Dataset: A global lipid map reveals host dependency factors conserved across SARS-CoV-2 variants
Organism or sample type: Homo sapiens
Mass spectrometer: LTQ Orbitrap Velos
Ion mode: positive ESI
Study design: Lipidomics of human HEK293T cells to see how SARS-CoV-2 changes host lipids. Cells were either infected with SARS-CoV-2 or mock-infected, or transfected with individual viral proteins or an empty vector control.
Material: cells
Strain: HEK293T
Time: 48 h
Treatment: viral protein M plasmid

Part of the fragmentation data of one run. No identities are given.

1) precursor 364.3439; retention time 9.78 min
M/Z	Height
247.229	3
248.179	1
253.277	2
254.322	4
272.333	18
290.290	14
347.384	100

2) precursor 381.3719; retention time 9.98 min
M/Z	Height
125.128	97
137.984	100
192.775	97
242.282	87
254.267	94

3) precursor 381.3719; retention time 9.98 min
M/Z	Height
163.207	2
172.210	3
185.159	3
209.169	2
227.137	3
237.189	5
295.699	5
319.396	5
323.216	4
345.429	2
353.389	4
363.385	54
364.348	100
372.381	2

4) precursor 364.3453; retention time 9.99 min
M/Z	Height
103.013	1
135.100	1
252.265	1
253.287	7
254.284	21
270.309	4
271.332	24
272.300	100
289.253	6
290.306	71
344.423	2
345.393	19
346.334	56

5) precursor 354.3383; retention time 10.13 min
M/Z	Height
103.115	50
178.144	38
186.002	33
189.231	44
236.267	23
249.285	18
273.105	45
282.332	34
296.184	40
297.328	65
309.276	15
319.397	29
337.312	100
339.192	16

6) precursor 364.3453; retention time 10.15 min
M/Z	Height
103.070	2
149.180	2
150.069	2
247.169	3
248.132	3
254.297	23
270.207	2
271.261	21
272.298	100
290.340	62
344.395	4
345.408	18
346.368	62
347.334	3

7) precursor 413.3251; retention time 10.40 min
M/Z	Height
131.149	12
213.171	13
269.137	12
281.266	19
301.342	17
309.361	16
314.270	17
338.000	17
338.990	31
345.066	20
353.411	30
354.668	19
395.389	100
396.241	29

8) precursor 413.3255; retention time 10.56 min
M/Z	Height
111.137	14
128.995	32
251.233	10
267.337	21
273.264	20
301.285	19
324.338	10
331.099	19
332.037	15
337.284	12
339.284	23
353.379	20
355.149	24
395.315	100

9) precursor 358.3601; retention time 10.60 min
M/Z	Height
88.095	5
106.133	4
107.131	4
115.035	2
116.151	2
130.135	5
145.133	9
269.318	2
296.223	10
298.277	2
300.024	3
339.398	100
340.352	38
341.175	3

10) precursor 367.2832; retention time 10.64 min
M/Z	Height
192.979	31
209.193	14
250.915	16
269.269	13
277.126	13
281.172	20
295.270	12
306.373	13
307.316	46
308.910	11
310.385	23
349.314	100
350.300	26
367.281	10

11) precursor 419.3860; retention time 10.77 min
M/Z	Height
127.028	52
148.937	23
187.150	21
211.075	17
227.219	20
275.132	63
292.871	16
327.009	17
331.316	26
337.314	32
356.432	17
359.183	29
361.427	16
401.452	100

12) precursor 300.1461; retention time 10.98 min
M/Z	Height
144.047	1
199.947	1
268.265	6
269.269	2
282.245	2
282.281	1
300.146	100

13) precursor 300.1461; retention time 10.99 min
M/Z	Height
81.098	2
83.073	5
199.164	5
240.157	5
241.270	5
242.282	2
264.003	2
267.169	3
268.264	100
269.266	15
281.251	3
282.330	41
283.344	22
285.343	5

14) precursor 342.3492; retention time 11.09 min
M/Z	Height
118.013	85
128.085	76
147.881	79
185.815	86
197.822	100
256.862	92
266.793	99
316.871	86

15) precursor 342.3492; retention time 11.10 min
M/Z	Height
82.090	13
95.098	14
260.077	13
272.140	19
282.256	45
286.258	14
296.227	24
297.270	13
300.338	23
307.360	15
310.153	12
324.315	100
325.325	13
325.997	23

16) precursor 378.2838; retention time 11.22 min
M/Z	Height
100.113	100
135.081	98
157.106	1
378.286	55

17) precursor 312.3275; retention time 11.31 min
M/Z	Height
311.264	4
311.316	19
312.179	1
312.276	12
312.328	100
312.364	9

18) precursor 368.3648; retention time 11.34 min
M/Z	Height
100.132	21
144.081	10
203.892	10
251.169	12
269.272	87
283.255	12
294.250	10
307.281	14
310.320	12
314.324	10
327.171	16
332.375	9
350.414	100
351.347	19

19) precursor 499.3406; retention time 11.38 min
M/Z	Height
262.876	28
332.366	34
341.223	18
351.360	28
355.098	30
417.254	100
439.344	43
441.396	63
463.518	25
464.304	33
480.317	35
481.444	52
482.430	77
490.893	35

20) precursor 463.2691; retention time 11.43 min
M/Z	Height
185.082	1
296.282	2
301.174	100
302.183	2
303.167	1
317.264	1
351.202	29
402.793	1
405.439	3
444.696	2
445.491	5
446.211	10
454.819	1

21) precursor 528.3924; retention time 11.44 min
M/Z	Height
295.220	59
355.899	9
377.370	9
393.028	21
393.757	8
441.404	18
446.238	16
466.376	12
469.477	12
509.436	23
510.454	34
511.460	34
519.210	100
519.889	27

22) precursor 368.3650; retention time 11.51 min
M/Z	Height
178.099	14
225.200	15
239.245	11
242.172	8
251.186	13
269.220	36
296.678	11
300.182	11
309.309	35
322.283	19
323.212	8
327.221	79
350.334	100
351.357	19

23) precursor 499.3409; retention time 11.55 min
M/Z	Height
209.111	22
228.121	29
332.358	56
333.315	34
398.383	37
409.493	26
417.186	32
439.233	44
441.418	100
442.471	22
453.397	29
459.301	40
481.262	36
482.250	34

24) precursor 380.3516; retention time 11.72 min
M/Z	Height
102.116	75
193.240	32
203.214	55
208.025	32
233.282	40
237.179	45
256.297	46
283.089	45
294.933	65
322.107	41
323.148	53
335.352	29
363.284	100
371.194	29

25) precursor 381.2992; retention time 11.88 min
M/Z	Height
380.240	1
380.265	1
380.291	2
380.311	2
380.352	100
381.192	1
381.208	1
381.239	1
381.260	1
381.302	52
381.357	27

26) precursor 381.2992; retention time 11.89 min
M/Z	Height
123.060	12
193.152	7
249.303	8
263.286	22
268.902	14
296.051	13
296.819	12
299.011	19
309.268	18
315.316	7
323.258	12
336.317	9
362.697	50
363.446	100

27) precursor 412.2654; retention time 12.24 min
M/Z	Height
198.131	9
211.127	18
219.143	14
252.263	13
301.099	13
330.087	46
334.333	31
336.192	10
354.320	22
369.358	10
370.301	31
394.389	100
395.348	33
404.252	13

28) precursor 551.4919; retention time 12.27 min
M/Z	Height
239.226	1
474.316	1
475.420	25
493.374	100
494.039	3

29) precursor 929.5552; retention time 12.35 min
M/Z	Height
283.077	55
485.225	43
527.425	37
645.443	60
669.718	46
687.569	77
786.919	39
797.568	56
855.749	62
872.911	51
893.829	41
907.410	62
911.155	96
911.972	100

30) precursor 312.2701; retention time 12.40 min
M/Z	Height
311.258	5
311.296	3
311.316	2
311.346	1
312.089	1
312.180	2
312.272	46
312.328	100
312.363	8

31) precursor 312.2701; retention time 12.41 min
M/Z	Height
95.067	9
120.988	12
139.062	10
171.188	10
213.053	10
241.216	15
252.304	22
253.296	12
269.284	43
277.307	12
283.278	16
284.349	19
294.167	100
295.281	32

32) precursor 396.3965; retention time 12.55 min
M/Z	Height
135.137	83
141.082	78
184.882	78
197.855	81
245.732	100
267.842	91
288.340	83
328.224	90
388.467	88
392.785	84

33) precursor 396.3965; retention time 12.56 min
M/Z	Height
111.125	11
143.916	7
194.024	12
201.247	6
244.188	15
249.100	8
270.271	6
310.311	12
337.336	9
338.270	18
339.205	6
352.270	9
378.418	100
379.408	32

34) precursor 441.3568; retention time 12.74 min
M/Z	Height
133.026	4
165.101	7
209.171	5
269.266	9
295.272	3
315.193	100
349.350	4
359.255	9
368.678	4
370.453	4
381.228	8
383.395	7
423.400	26
424.326	6

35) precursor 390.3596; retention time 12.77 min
M/Z	Height
123.161	5
191.190	7
221.179	5
240.796	7
274.216	6
298.157	7
307.256	7
330.216	13
332.143	5
334.366	10
345.178	5
358.431	8
372.229	18
373.372	100

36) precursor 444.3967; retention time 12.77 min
M/Z	Height
97.083	66
149.883	58
186.050	61
234.139	73
287.034	79
311.132	61
319.937	59
323.994	64
333.055	100
440.848	64

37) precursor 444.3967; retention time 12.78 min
M/Z	Height
139.160	13
291.298	12
329.349	11
340.333	48
357.422	11
359.259	11
362.069	15
384.356	21
385.246	26
386.331	43
391.177	16
425.746	28
426.439	100
427.435	53

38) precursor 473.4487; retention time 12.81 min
M/Z	Height
163.070	7
253.234	7
267.202	8
361.224	20
391.138	21
413.123	8
415.355	15
417.324	100
418.257	10
428.391	11
454.665	7
455.386	28
456.511	31
464.832	7

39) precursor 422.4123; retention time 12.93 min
M/Z	Height
99.123	30
134.917	21
179.192	16
255.254	27
298.204	17
335.259	17
353.978	23
358.394	19
362.333	27
364.416	100
377.975	17
386.419	30
404.434	68
405.406	77

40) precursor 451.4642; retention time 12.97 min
M/Z	Height
284.110	10
311.266	8
313.219	11
359.286	18
369.245	24
380.250	8
383.330	15
389.135	8
391.306	42
393.269	11
415.466	16
429.358	9
433.266	100
434.296	19

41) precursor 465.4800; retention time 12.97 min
M/Z	Height
135.076	26
147.000	24
301.327	19
307.014	17
321.317	26
360.422	20
379.826	26
383.196	40
405.369	41
407.445	27
423.449	17
447.295	100
448.404	25
453.979	18

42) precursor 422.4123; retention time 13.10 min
M/Z	Height
155.072	60
158.188	34
195.158	18
223.206	21
237.270	33
264.186	20
294.349	63
303.272	25
339.295	43
340.690	61
361.443	43
367.215	21
404.417	100
405.381	34

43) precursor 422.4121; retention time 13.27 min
M/Z	Height
251.118	29
264.119	38
265.114	53
280.331	22
333.190	22
336.955	27
340.333	44
344.657	54
347.426	21
362.201	36
364.363	70
404.385	100
405.363	75
407.215	35

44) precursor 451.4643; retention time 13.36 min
M/Z	Height
165.163	9
269.128	16
309.131	26
327.099	23
337.417	19
345.417	15
369.153	25
377.231	15
383.221	17
391.262	26
393.156	31
415.419	14
417.410	11
433.335	100

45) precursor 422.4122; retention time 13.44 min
M/Z	Height
85.065	47
170.062	35
249.933	21
258.100	24
294.366	27
309.366	30
311.310	26
340.680	49
363.029	49
380.372	36
392.952	15
403.489	40
404.422	100
405.441	72

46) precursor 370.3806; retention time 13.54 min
M/Z	Height
93.126	85
155.969	84
163.895	92
204.129	100
227.129	83
281.076	91
282.330	86
336.962	94

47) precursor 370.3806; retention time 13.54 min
M/Z	Height
109.137	3
129.062	3
192.151	5
214.176	7
227.125	100
246.296	6
256.242	4
284.960	4
302.881	3
312.224	4
324.184	4
352.296	77
353.311	70
354.983	7

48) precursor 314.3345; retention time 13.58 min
M/Z	Height
137.076	13
151.183	8
183.918	15
189.155	9
240.170	14
240.874	9
242.023	9
255.208	29
268.267	27
269.263	25
270.046	10
287.345	12
296.345	100
297.204	25

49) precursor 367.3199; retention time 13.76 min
M/Z	Height
95.089	15
123.140	15
158.134	18
207.261	25
259.300	17
287.054	20
295.301	21
297.353	37
305.292	17
306.357	54
309.347	31
310.361	18
349.329	100
350.340	19

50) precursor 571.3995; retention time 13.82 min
M/Z	Height
203.091	78
243.287	17
269.176	34
357.390	18
429.367	16
489.349	33
497.323	25
511.290	32
512.780	24
535.652	18
552.844	18
553.713	65
554.431	100
563.097	44

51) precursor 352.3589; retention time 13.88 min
M/Z	Height
270.280	10
352.356	100

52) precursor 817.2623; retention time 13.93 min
M/Z	Height
184.080	9
283.069	22
415.261	9
433.290	60
487.325	12
505.327	45
557.720	16
631.769	13
666.876	9
735.163	10
757.347	14
798.753	17
799.624	100
800.599	23

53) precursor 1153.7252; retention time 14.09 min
M/Z	Height
265.063	27
389.390	25
464.455	27
739.431	29
791.577	67
813.033	29
850.200	23
865.626	100
932.779	51
1056.447	28
1097.885	22
1109.638	54
1135.695	88
1136.379	25

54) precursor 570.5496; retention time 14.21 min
M/Z	Height
121.092	7
123.105	7
135.089	14
137.141	5
153.152	4
163.152	4
254.257	27
268.324	7
272.333	100
328.341	15
371.200	5
496.550	16
552.566	6
553.525	15

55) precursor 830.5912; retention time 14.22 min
M/Z	Height
208.094	25
284.009	23
570.459	83
571.110	27
571.777	100
645.649	93
743.656	96
748.589	24
770.622	33
771.537	64
772.797	31
778.637	29
812.011	36
813.713	64

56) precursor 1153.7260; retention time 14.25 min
M/Z	Height
737.411	38
771.205	55
791.585	32
844.790	42
847.580	32
968.480	28
1005.767	50
1033.977	42
1058.023	25
1071.876	100
1094.068	31
1121.964	28
1123.762	65
1136.145	61

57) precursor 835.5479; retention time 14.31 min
M/Z	Height
95.086	2
109.102	1
120.967	9
121.102	1
168.027	23
225.222	2
254.287	1
266.005	100
272.298	3
401.210	1
448.284	1
570.549	30
592.531	6
690.512	1

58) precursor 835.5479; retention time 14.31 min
M/Z	Height
265.113	1
265.941	100
569.628	2
570.540	55
592.600	5
594.320	1
650.690	1
690.434	25
737.610	10
817.762	1

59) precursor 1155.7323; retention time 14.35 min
M/Z	Height
587.254	44
798.424	37
805.018	48
829.730	60
839.416	49
845.288	44
877.654	33
988.643	55
1058.060	39
1073.242	42
1081.824	89
1088.919	38
1096.375	92
1137.835	100

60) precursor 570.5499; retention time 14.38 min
M/Z	Height
123.108	6
135.162	10
137.047	4
149.110	9
151.036	4
158.169	4
163.156	6
207.218	5
225.129	53
254.274	15
272.286	100
328.317	15
496.569	12
553.521	10

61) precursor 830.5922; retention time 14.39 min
M/Z	Height
283.057	22
289.311	20
493.541	19
547.489	20
570.603	61
571.542	53
645.602	31
770.645	52
771.627	85
772.626	100
801.157	28
812.723	84
813.582	21
816.479	23

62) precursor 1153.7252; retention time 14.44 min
M/Z	Height
779.706	28
805.617	31
830.459	38
880.813	30
963.080	50
992.845	43
995.503	37
1022.113	24
1036.945	29
1068.335	93
1071.394	38
1093.285	50
1126.472	100
1135.827	35

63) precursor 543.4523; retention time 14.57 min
M/Z	Height
316.166	100
317.257	14
344.219	76
345.286	15
375.435	7
376.392	7
403.297	7
418.504	7
459.208	7
483.348	10
485.382	12
524.334	9
525.519	25
526.528	20

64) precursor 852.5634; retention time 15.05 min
M/Z	Height
165.866	5
184.074	100
199.766	4
286.992	98
290.292	4
313.023	4
324.000	4
353.714	5
359.039	4
359.079	4
403.670	5
575.495	5
765.441	18
818.957	4

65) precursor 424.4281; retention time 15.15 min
M/Z	Height
225.128	8
240.239	9
285.350	6
301.194	60
323.265	5
336.408	15
364.294	18
366.427	16
367.069	8
380.258	5
406.498	37
407.343	100
408.140	9
415.315	11

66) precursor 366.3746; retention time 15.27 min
M/Z	Height
266.286	1
284.296	47
366.375	100

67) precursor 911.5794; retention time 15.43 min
M/Z	Height
268.936	8
285.036	9
314.183	6
553.214	7
629.256	9
648.621	13
649.611	32
650.667	21
651.595	100
665.320	7
791.649	12
826.630	28
851.602	7
853.642	16

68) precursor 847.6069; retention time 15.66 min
M/Z	Height
283.042	77
459.536	64
506.406	46
509.388	53
573.220	42
587.591	52
661.800	42
662.720	90
735.756	64
765.526	95
787.609	50
789.763	100
828.793	41
829.843	40

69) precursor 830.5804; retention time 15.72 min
M/Z	Height
208.025	7
266.062	10
463.254	8
475.545	7
570.706	41
571.664	19
645.646	23
743.542	100
744.739	7
748.565	8
771.631	20
772.550	17
812.462	25
813.293	12

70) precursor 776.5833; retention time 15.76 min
M/Z	Height
184.026	39
494.411	1
504.371	52
521.141	2
522.375	100
577.566	1
593.549	3
716.655	1
717.576	12
758.728	6

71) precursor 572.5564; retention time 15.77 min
M/Z	Height
121.119	8
135.122	9
136.083	8
150.040	9
151.057	9
225.097	42
226.166	35
227.177	10
254.249	13
255.255	22
272.276	78
273.262	100
274.274	34
329.332	15

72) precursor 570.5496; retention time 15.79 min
M/Z	Height
121.083	5
123.140	4
135.079	9
137.103	4
149.140	5
151.130	4
153.164	4
207.245	3
225.234	43
254.281	19
272.327	100
328.361	12
496.579	11
514.601	2

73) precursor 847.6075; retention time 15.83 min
M/Z	Height
222.037	13
283.113	12
459.420	7
564.437	11
565.693	10
603.761	5
604.923	6
625.584	6
648.700	10
662.763	10
788.240	15
789.586	100
792.060	8
828.763	12

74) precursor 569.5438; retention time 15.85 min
M/Z	Height
121.043	6
123.146	3
135.093	9
136.992	5
149.095	6
151.121	4
153.065	4
163.150	4
207.157	3
225.145	45
253.184	21
271.238	100
495.600	10
513.558	3

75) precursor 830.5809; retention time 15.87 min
M/Z	Height
184.125	20
265.992	19
570.613	77
571.613	22
645.620	16
647.566	12
685.635	11
743.473	100
770.711	9
771.698	26
772.627	26
794.614	9
812.577	24
813.557	9

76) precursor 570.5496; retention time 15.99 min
M/Z	Height
121.047	4
123.121	5
135.029	10
137.046	4
149.094	8
151.124	4
163.165	4
207.197	6
225.119	48
254.259	21
271.279	4
272.273	100
328.333	13
496.520	9

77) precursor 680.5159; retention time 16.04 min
M/Z	Height
125.001	1
184.051	1
184.074	100
185.078	27
186.079	13

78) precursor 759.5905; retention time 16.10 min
M/Z	Height
184.056	4
399.472	6
429.120	2
572.754	5
573.909	2
574.727	17
576.746	3
618.492	5
697.543	7
699.710	5
701.479	100
709.251	2
716.950	2
741.404	10

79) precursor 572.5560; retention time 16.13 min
M/Z	Height
123.131	9
135.127	17
225.203	59
226.193	45
227.177	11
254.275	19
255.263	22
272.263	95
273.276	100
274.304	34
328.281	12
329.296	13
497.609	16
498.475	13

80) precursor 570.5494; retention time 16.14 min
M/Z	Height
121.031	9
123.105	10
135.093	18
137.107	7
149.127	16
151.126	9
153.198	4
163.077	8
167.102	4
207.095	10
225.209	100
283.318	4
328.339	29
514.662	8

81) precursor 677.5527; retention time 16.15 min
M/Z	Height
106.904	1
125.000	1
184.074	100
185.078	28
186.078	14
194.200	1
318.378	1
449.190	1
600.250	2
623.146	1
656.849	2

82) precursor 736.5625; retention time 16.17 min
M/Z	Height
184.156	39
283.332	6
305.183	6
551.634	6
563.706	4
581.530	3
595.597	62
596.317	3
642.262	3
677.478	4
678.581	76
692.666	3
718.658	100
719.581	14

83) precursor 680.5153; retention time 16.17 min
M/Z	Height
184.074	100
184.095	2
184.104	1
185.078	32
186.079	15
680.520	1

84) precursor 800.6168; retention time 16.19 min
M/Z	Height
146.982	50
184.074	37
459.252	7
460.252	25
461.259	17
462.261	6
470.268	6
513.242	7
570.551	9
595.475	22
617.456	100
712.492	55
713.494	72
741.448	18

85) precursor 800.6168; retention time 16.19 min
M/Z	Height
231.101	3
459.295	9
460.255	16
461.310	22
462.389	3
570.650	8
601.566	2
617.520	14
712.530	44
713.627	41
740.659	14
741.509	100
781.669	4
782.673	4

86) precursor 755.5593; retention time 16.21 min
M/Z	Height
95.086	4
109.103	3
184.074	100
185.078	11
225.224	4
272.299	6
299.262	4
346.337	4
359.334	3
463.238	3
514.462	3
570.550	68
593.971	2
755.568	6

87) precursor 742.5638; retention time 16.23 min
M/Z	Height
183.971	100
207.974	4
305.279	4
369.360	5
535.507	7
570.555	28
604.584	4
618.554	21
682.654	4
683.527	19
686.971	5
707.316	5
724.397	8
725.666	6

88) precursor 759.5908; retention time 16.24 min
M/Z	Height
184.140	100
185.068	46
222.117	28
269.115	37
279.265	31
282.100	29
342.046	63
351.419	34
399.001	29
504.114	45
570.568	57
635.789	30
741.636	55
750.549	46

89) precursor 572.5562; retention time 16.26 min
M/Z	Height
123.143	7
135.047	10
136.071	8
151.186	7
225.180	38
226.182	41
255.265	20
272.288	76
273.288	100
274.265	20
328.352	8
329.339	13
497.543	13
498.519	9

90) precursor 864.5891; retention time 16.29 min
M/Z	Height
258.022	54
385.375	14
563.666	6
607.392	41
677.635	16
678.891	7
679.630	12
700.550	7
705.496	17
719.579	25
723.744	11
763.591	21
804.518	100
805.526	10

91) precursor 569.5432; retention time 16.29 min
M/Z	Height
121.045	7
123.065	4
135.027	8
136.969	4
149.144	6
151.041	3
163.178	3
171.191	3
207.184	4
225.139	52
253.265	23
271.261	100
327.307	18
495.508	15
